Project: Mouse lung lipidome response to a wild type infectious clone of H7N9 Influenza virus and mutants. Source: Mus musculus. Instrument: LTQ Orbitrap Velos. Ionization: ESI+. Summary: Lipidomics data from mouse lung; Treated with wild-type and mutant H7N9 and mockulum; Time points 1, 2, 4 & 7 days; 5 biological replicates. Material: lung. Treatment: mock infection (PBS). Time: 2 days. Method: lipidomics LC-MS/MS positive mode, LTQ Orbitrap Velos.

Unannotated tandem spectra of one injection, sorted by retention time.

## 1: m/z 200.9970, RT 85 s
100.957 (91), 115.981 (72), 118.968 (167), 125.972 (54), 133.991 (84), 136.954 (63), 139.988 (45), 140.996 (50), 142.004 (236), 157.027 (416), 159.007 (184), 159.970 (999), 160.014 (133), 170.010 (56), 173.994 (59), 175.038 (49), 177.981 (281), 185.033 (53).

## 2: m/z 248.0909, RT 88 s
72.017 (70), 150.097 (47), 171.109 (143), 177.204 (43), 188.082 (67), 203.047 (147), 204.062 (619), 204.977 (999), 206.022 (58), 206.923 (58), 212.197 (91), 231.135 (88).

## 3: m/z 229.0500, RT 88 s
115.964 (25), 139.988 (9), 140.996 (57), 154.004 (27), 159.006 (217), 169.027 (45), 170.035 (8), 185.047 (25), 187.038 (72), 195.019 (9), 197.033 (79), 201.017 (8), 212.067 (7), 229.048 (999).

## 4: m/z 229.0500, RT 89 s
73.094 (172), 110.021 (177), 114.045 (239), 115.154 (99), 131.036 (208), 147.183 (161), 151.170 (205), 155.048 (278), 156.946 (797), 167.012 (103), 169.040 (219), 173.110 (241), 176.191 (79), 183.177 (274), 184.032 (397), 185.026 (89), 196.167 (233), 201.141 (103), 201.838 (75), 211.217 (999), 212.055 (350).

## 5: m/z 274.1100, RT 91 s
98.976 (332), 201.017 (85), 203.033 (999), 214.085 (81), 231.064 (54), 232.927 (36), 274.106 (245).

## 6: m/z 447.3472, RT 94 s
99.060 (115), 141.057 (659), 148.970 (43), 289.018 (999), 307.181 (327), 342.220 (36), 402.177 (39), 429.254 (71), 431.074 (573).

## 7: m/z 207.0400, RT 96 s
99.041 (191), 109.038 (58), 118.940 (31), 131.147 (220), 147.115 (175), 151.082 (265), 161.050 (139), 163.142 (323), 165.208 (243), 165.987 (752), 179.157 (63), 189.147 (999), 190.228 (142).

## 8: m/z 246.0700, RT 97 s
158.022 (68), 186.054 (131), 201.017 (95), 203.033 (999).

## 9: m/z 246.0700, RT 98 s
186.095 (36), 200.994 (47), 202.936 (999), 203.797 (103), 228.088 (79), 229.111 (111).

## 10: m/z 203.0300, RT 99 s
119.996 (80), 133.975 (67), 142.159 (999), 143.162 (172), 143.999 (213), 157.027 (53), 159.007 (74), 159.023 (317), 159.042 (88), 159.990 (189), 161.002 (186), 161.022 (82), 161.968 (268), 162.006 (357), 171.017 (63), 172.005 (69), 175.989 (52), 179.978 (71), 180.017 (129), 184.206 (62), 201.017 (175), 203.033 (362).

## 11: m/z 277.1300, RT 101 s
137.117 (72), 148.112 (45), 149.160 (49), 157.003 (50), 163.099 (70), 165.069 (117), 191.145 (177), 193.065 (75), 203.021 (999), 203.833 (55), 205.013 (134), 206.072 (258), 206.914 (65), 217.151 (56), 219.246 (122), 231.066 (285), 232.943 (495), 233.874 (135), 241.190 (104), 249.214 (127), 259.163 (358), 260.178 (88).

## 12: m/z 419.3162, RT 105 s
127.079 (864), 148.962 (111), 275.039 (999), 289.178 (38), 293.164 (273), 374.310 (62), 377.461 (49), 378.793 (114), 384.033 (62), 401.133 (133), 402.117 (109).

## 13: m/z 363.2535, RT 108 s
149.046 (195), 205.079 (40), 247.083 (999), 265.206 (211), 321.961 (37), 345.091 (192), 345.889 (40).

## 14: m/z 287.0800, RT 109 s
151.061 (41), 176.976 (999), 177.812 (76), 189.094 (33), 205.116 (71), 222.939 (72), 226.993 (223), 231.099 (47), 241.963 (54), 243.060 (51), 245.217 (54), 256.107 (33), 269.075 (242), 270.183 (214), 278.126 (41).

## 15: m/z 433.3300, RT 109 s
98.984 (999), 149.025 (38), 208.953 (215), 210.951 (252), 212.944 (32), 320.921 (42).

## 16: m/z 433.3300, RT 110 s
99.096 (114), 127.122 (197), 141.151 (163), 208.932 (180), 210.920 (177), 268.962 (94), 275.156 (235), 289.185 (295), 292.890 (92), 307.147 (68), 318.902 (208), 319.873 (86), 320.921 (999), 321.761 (62), 322.828 (988), 352.051 (62), 370.249 (89), 388.199 (126), 391.809 (192), 392.784 (113), 415.349 (354), 416.194 (180).

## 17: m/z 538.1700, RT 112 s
147.066 (89), 149.045 (949), 150.044 (102), 151.042 (287), 167.055 (210), 221.085 (152), 223.064 (137), 225.058 (75), 281.051 (630), 282.051 (273), 283.049 (785), 299.062 (908), 300.062 (405), 301.059 (999), 328.962 (94), 343.017 (112), 345.974 (73), 346.975 (332), 361.027 (198), 415.037 (75), 416.036 (112), 417.035 (905).

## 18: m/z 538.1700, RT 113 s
281.053 (76), 283.086 (109), 505.133 (376), 521.120 (999), 521.809 (34).

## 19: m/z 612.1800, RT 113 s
149.045 (241), 167.055 (46), 221.085 (344), 222.084 (105), 223.081 (85), 239.095 (121), 281.050 (178), 282.050 (58), 283.048 (91), 285.009 (262), 286.011 (104), 287.007 (168), 299.062 (153), 300.064 (82), 301.060 (143), 355.070 (667), 356.070 (382), 357.068 (999), 400.985 (50), 402.984 (172), 417.035 (124), 420.989 (74).

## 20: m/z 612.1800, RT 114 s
220.980 (55), 281.057 (45), 282.125 (58), 283.117 (50), 355.058 (551), 356.095 (353), 357.034 (999), 357.822 (43), 373.112 (87), 578.716 (32), 579.336 (75), 594.512 (43), 595.247 (60).

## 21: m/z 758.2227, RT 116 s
100.923 (59), 121.977 (49), 149.045 (572), 167.056 (116), 221.084 (332), 225.043 (242), 239.096 (171), 281.051 (803), 285.011 (116), 299.062 (999), 341.019 (455), 344.979 (168), 355.070 (319), 359.029 (539), 408.934 (58), 412.241 (55), 415.038 (442), 429.091 (141), 442.161 (48), 475.008 (65), 513.824 (52), 657.093 (56).

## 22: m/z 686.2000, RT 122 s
341.022 (84), 342.033 (43), 343.024 (88), 355.098 (198), 356.026 (75), 357.122 (150), 371.147 (44), 429.099 (461), 430.188 (321), 431.094 (999), 431.979 (41), 445.048 (34), 447.288 (34), 652.930 (31), 668.771 (79).

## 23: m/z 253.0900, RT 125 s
69.060 (81), 97.123 (40), 115.063 (36), 123.090 (35), 129.141 (38), 141.177 (45), 161.064 (35), 175.131 (96), 176.977 (91), 178.989 (30), 193.071 (47), 195.127 (72), 197.157 (109), 207.113 (159), 211.158 (97), 217.268 (288), 225.179 (98), 234.195 (31), 235.145 (999).

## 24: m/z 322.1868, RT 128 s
203.172 (44), 277.140 (999), 278.079 (104), 281.002 (46), 304.294 (123), 305.156 (70).

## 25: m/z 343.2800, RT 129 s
101.066 (150), 119.032 (456), 137.050 (138), 144.031 (81), 213.263 (186), 231.220 (905), 240.281 (463), 243.214 (771), 244.180 (173), 246.181 (95), 285.920 (97), 298.310 (456), 299.190 (412), 300.987 (101), 302.089 (334), 307.238 (189), 307.868 (97), 313.070 (69), 315.192 (88), 316.205 (191), 325.200 (999), 326.033 (283).

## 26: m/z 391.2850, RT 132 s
113.044 (371), 148.911 (888), 166.940 (263), 261.033 (227), 279.067 (999), 373.235 (40).

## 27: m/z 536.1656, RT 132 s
147.066 (41), 149.045 (505), 167.055 (122), 221.084 (111), 223.064 (89), 225.042 (37), 239.095 (54), 281.052 (779), 299.062 (999), 326.966 (51), 341.018 (119), 344.977 (245), 359.029 (162), 415.037 (452).

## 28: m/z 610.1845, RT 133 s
149.045 (160), 167.055 (33), 221.085 (287), 239.095 (132), 266.999 (47), 281.051 (156), 285.010 (319), 299.062 (179), 344.977 (41), 355.070 (999), 400.986 (113), 415.037 (90), 418.997 (75).

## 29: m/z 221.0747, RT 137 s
107.026 (54), 123.059 (114), 133.155 (77), 151.119 (56), 161.069 (652), 161.994 (179), 163.055 (108), 165.042 (230), 175.964 (315), 177.079 (49), 179.120 (416), 180.015 (187), 184.113 (41), 185.160 (33), 193.157 (73), 193.874 (46), 203.196 (999).

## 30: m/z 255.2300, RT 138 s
111.055 (35), 127.064 (32), 167.085 (61), 197.248 (58), 209.212 (123), 213.143 (60), 213.938 (75), 219.206 (209), 237.201 (999).

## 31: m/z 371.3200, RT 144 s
111.059 (35), 129.018 (250), 147.077 (227), 195.002 (56), 241.056 (288), 259.162 (999), 311.102 (33), 326.307 (31), 329.000 (135), 330.134 (57), 353.227 (79), 354.112 (62), 355.039 (219).

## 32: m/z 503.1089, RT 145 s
177.124 (55), 221.080 (285), 236.084 (61), 281.018 (999), 293.302 (124), 298.773 (72), 311.371 (98), 341.039 (62), 343.381 (64), 415.100 (680), 421.375 (219), 422.258 (202), 423.841 (61), 424.665 (55), 430.257 (108), 440.248 (129), 444.393 (65), 458.478 (364), 461.790 (60), 485.513 (235), 486.278 (95), 495.360 (105).

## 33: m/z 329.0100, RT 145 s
98.984 (999), 174.992 (101), 176.990 (54).

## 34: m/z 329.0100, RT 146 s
174.957 (107), 176.851 (66), 250.903 (429), 252.202 (53), 252.933 (999), 268.843 (31), 284.142 (40), 311.134 (100).

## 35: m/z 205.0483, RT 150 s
118.978 (31), 145.049 (124), 149.145 (100), 161.121 (39), 163.996 (999), 173.042 (34), 177.083 (62), 187.086 (167), 187.968 (36).

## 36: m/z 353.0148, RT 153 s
95.110 (66), 109.085 (68), 123.091 (117), 165.153 (56), 223.099 (90), 233.185 (182), 247.208 (70), 269.152 (75), 271.341 (62), 278.086 (63), 279.100 (68), 282.166 (100), 287.193 (96), 290.203 (100), 292.935 (64), 307.947 (90), 309.055 (136), 311.009 (79), 311.909 (136), 317.374 (163), 334.214 (57), 335.219 (999).

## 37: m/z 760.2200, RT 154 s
223.084 (65), 267.018 (57), 281.042 (525), 282.179 (405), 283.075 (429), 341.028 (178), 342.068 (85), 343.096 (61), 355.090 (277), 357.296 (102), 371.152 (178), 429.182 (373), 430.222 (216), 431.165 (330), 503.221 (324), 504.220 (288), 505.156 (999), 569.263 (57), 575.573 (166), 672.916 (73), 742.586 (111), 743.217 (100).

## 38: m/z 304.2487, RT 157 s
83.102 (68), 112.951 (231), 123.043 (56), 126.955 (106), 135.988 (55), 164.076 (64), 181.078 (76), 216.226 (107), 227.115 (69), 233.077 (140), 241.158 (421), 244.143 (131), 247.230 (86), 251.161 (53), 256.004 (66), 257.157 (63), 259.246 (292), 261.007 (53), 263.824 (92), 267.857 (65), 286.311 (660), 287.228 (999).

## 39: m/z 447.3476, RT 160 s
141.065 (679), 148.983 (36), 286.986 (33), 287.948 (59), 289.051 (999), 293.111 (38), 307.272 (400), 342.942 (36), 367.436 (32), 384.164 (47), 387.405 (33), 402.106 (143), 429.255 (97), 430.208 (246), 431.043 (704), 431.864 (72).

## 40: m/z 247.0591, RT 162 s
155.000 (232), 173.014 (994), 187.043 (64), 203.035 (999), 204.082 (137), 229.163 (206).

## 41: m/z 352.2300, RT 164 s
113.959 (43), 125.092 (41), 127.016 (213), 138.022 (51), 151.014 (53), 158.996 (41), 181.026 (515), 255.147 (42), 264.101 (38), 307.035 (999), 334.167 (51).

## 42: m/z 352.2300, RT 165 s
278.204 (37), 288.138 (31), 289.095 (120), 307.002 (999), 307.994 (136), 317.246 (40), 320.046 (97), 334.237 (325), 335.280 (137).

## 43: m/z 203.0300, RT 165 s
119.996 (48), 120.966 (31), 133.975 (41), 142.159 (999), 143.163 (201), 143.999 (72), 146.154 (46), 159.006 (43), 159.023 (126), 159.042 (70), 159.991 (113), 161.002 (55), 161.022 (48), 161.968 (237), 162.006 (359), 179.978 (87), 180.016 (151), 184.206 (47), 201.017 (136), 203.033 (341).

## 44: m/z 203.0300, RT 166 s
116.026 (44), 129.077 (40), 131.159 (45), 142.119 (127), 143.043 (50), 147.047 (70), 157.123 (117), 160.156 (43), 161.089 (104), 161.944 (999), 175.129 (37), 185.217 (227), 186.183 (78).

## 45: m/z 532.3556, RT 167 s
319.110 (44), 375.173 (999), 431.235 (782), 487.298 (292), 532.355 (51).

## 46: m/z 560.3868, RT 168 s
191.181 (85), 255.083 (81), 417.096 (92), 431.322 (163), 435.423 (94), 461.490 (72), 471.408 (70), 479.407 (399), 484.263 (129), 486.413 (124), 487.297 (648), 487.983 (128), 496.132 (65), 497.317 (999), 500.457 (124), 515.219 (779), 516.404 (382), 518.453 (76), 525.318 (114), 528.293 (419), 542.473 (334), 543.386 (197).

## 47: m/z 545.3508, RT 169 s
323.187 (123), 368.412 (151), 386.197 (116), 420.328 (143), 441.379 (130), 446.330 (108), 453.378 (115), 464.404 (230), 468.149 (159), 481.507 (141), 482.316 (808), 485.342 (266), 489.356 (136), 499.221 (171), 500.220 (782), 501.106 (176), 503.372 (341), 510.305 (175), 513.119 (170), 516.065 (108), 527.344 (999), 528.381 (188).

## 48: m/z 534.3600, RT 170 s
320.114 (78), 321.116 (63), 375.172 (196), 376.176 (732), 377.179 (999), 431.236 (32), 432.238 (226), 433.241 (579), 489.305 (157).

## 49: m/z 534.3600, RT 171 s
432.255 (95), 433.244 (189), 488.351 (265), 489.294 (999), 490.070 (51).

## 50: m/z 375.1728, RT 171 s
263.048 (635), 319.111 (999), 375.173 (443).

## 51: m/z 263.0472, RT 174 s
109.104 (59), 144.966 (42), 149.069 (43), 174.111 (47), 186.097 (35), 187.967 (115), 195.019 (118), 199.124 (63), 202.920 (46), 206.080 (73), 217.142 (284), 219.021 (46), 227.164 (91), 231.081 (51), 234.088 (30), 235.024 (50), 245.071 (999), 246.149 (87).

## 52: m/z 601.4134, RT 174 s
94.074 (53), 115.123 (999), 155.915 (59), 263.038 (159), 270.228 (50), 273.892 (57), 319.103 (83), 369.967 (57), 375.151 (100).

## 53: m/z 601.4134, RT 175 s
341.356 (67), 440.389 (38), 465.200 (999), 476.422 (61), 478.708 (52), 487.362 (87), 488.327 (42), 520.444 (121), 529.167 (38), 538.363 (220), 541.117 (110), 543.300 (49), 544.332 (51), 545.237 (170), 546.307 (38), 556.434 (133), 558.258 (46), 569.365 (170), 573.397 (53), 583.405 (435), 584.423 (360), 593.099 (56).

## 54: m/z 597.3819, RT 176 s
313.112 (238), 391.065 (467), 443.279 (285), 479.387 (126), 481.237 (262), 498.725 (168), 505.230 (240), 517.190 (138), 534.204 (435), 535.404 (149), 539.207 (197), 540.246 (131), 541.209 (907), 552.247 (515), 553.217 (210), 556.406 (125), 562.365 (152), 565.322 (662), 566.211 (188), 579.245 (999), 580.279 (562), 581.126 (147).

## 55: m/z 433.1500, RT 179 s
215.148 (85), 223.017 (74), 245.066 (106), 279.115 (256), 320.994 (315), 335.199 (126), 376.211 (120), 377.122 (999), 377.983 (34), 415.371 (63).

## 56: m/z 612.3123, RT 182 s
126.022 (30), 319.110 (210), 375.173 (999), 431.235 (146).

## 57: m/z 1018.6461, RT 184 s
531.241 (249), 533.240 (268), 535.400 (319), 536.463 (141), 659.508 (234), 703.506 (216), 727.654 (243), 761.640 (282), 808.301 (169), 915.791 (140), 937.908 (272), 938.646 (243), 963.359 (294), 974.415 (285), 976.322 (353), 982.732 (282), 986.483 (283), 991.573 (196), 996.344 (196), 1000.677 (999), 1001.484 (585), 1002.402 (153).

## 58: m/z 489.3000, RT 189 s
133.087 (42), 320.114 (70), 321.116 (67), 375.171 (130), 376.176 (608), 377.179 (999), 400.990 (55), 432.237 (70), 433.242 (330).

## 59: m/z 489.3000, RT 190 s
376.246 (74), 377.205 (117), 431.249 (34), 432.293 (300), 433.280 (999), 433.890 (53), 471.308 (77).

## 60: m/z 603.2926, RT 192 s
269.181 (433), 280.266 (65), 287.289 (416), 317.079 (157), 335.160 (62), 343.331 (51), 361.294 (630), 362.162 (53), 389.409 (76), 441.359 (99), 449.282 (97), 466.313 (48), 511.158 (148), 522.506 (53), 529.511 (50), 540.494 (130), 545.448 (999), 547.220 (48), 558.350 (45), 567.583 (67), 585.417 (804), 586.420 (94).

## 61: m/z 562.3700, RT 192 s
123.048 (116), 155.049 (137), 157.118 (104), 215.168 (88), 427.200 (98), 431.260 (246), 441.428 (87), 463.206 (119), 481.400 (202), 487.257 (342), 488.389 (171), 497.077 (87), 499.345 (560), 502.231 (153), 517.335 (774), 518.463 (97), 526.607 (241), 527.317 (193), 530.478 (112), 544.450 (999), 545.361 (235), 553.687 (266).

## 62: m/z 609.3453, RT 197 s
123.035 (39), 281.202 (30), 353.299 (33), 355.008 (388), 355.665 (33), 371.313 (54), 431.247 (42), 487.253 (736), 507.369 (35), 553.242 (40), 564.469 (51), 574.347 (44), 577.169 (51), 590.565 (51), 591.411 (274), 592.429 (999).

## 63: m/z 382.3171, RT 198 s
103.044 (999), 175.056 (521), 322.232 (31), 337.218 (245), 338.215 (64), 347.360 (36), 364.268 (197), 365.313 (123).
